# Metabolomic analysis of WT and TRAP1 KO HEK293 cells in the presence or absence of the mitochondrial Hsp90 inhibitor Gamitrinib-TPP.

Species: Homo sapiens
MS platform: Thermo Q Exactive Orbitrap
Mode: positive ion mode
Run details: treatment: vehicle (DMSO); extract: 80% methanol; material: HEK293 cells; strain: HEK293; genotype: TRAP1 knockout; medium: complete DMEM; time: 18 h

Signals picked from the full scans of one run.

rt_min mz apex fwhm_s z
16.46 102.091 9.5e4 170 -
16.46 158.165 8.9e4 240 -
16.46 267.071 4.3e4 29 -
16.46 231.069 3.9e4 26 -
16.46 273.080 3.5e4 28 -
16.46 367.031 3.5e4 26 -
16.46 425.015 3.5e4 26 -
16.46 359.164 3.4e4 20 -
16.46 345.049 3.0e4 28 -
16.46 358.200 2.8e4 20 -
16.46 363.046 2.7e4 24 -
16.48 131.090 1.8e5 22 -
16.48 481.016 2.7e4 29 -
16.48 130.082 2.0e4 16 -
16.48 483.005 1.8e4 33 -
16.48 166.052 1.7e4 105 -
16.48 297.041 1.5e4 32 -
16.50 84.081 1.9e5 38 1
16.50 311.035 8.0e4 28 -
16.50 431.012 2.3e4 24 -
16.52 146.165 1.5e5 183 1
16.52 200.128 1.6e4 338 -
16.52 108.057 1.4e4 185 -
16.54 130.090 3.7e4 12 -
16.54 99.092 3.0e4 32 -
16.59 124.076 2.7e4 436 -
16.59 127.075 1.5e4 105 -
16.59 430.995 1.4e4 24 -
16.61 114.096 1.4e4 62 -
16.63 327.008 4.0e4 388 -
16.74 90.091 7.2e4 434 -
16.76 86.060 1.1e5 445 -
16.76 180.904 6.1e4 247 -
16.76 136.022 1.7e4 382 -
16.78 116.118 3.6e4 392 -
16.81 144.138 4.5e4 440 -
16.81 136.089 2.7e4 390 -
16.81 202.144 1.6e4 372 -
16.81 230.231 1.4e4 249 -
16.83 175.106 3.2e4 26 -
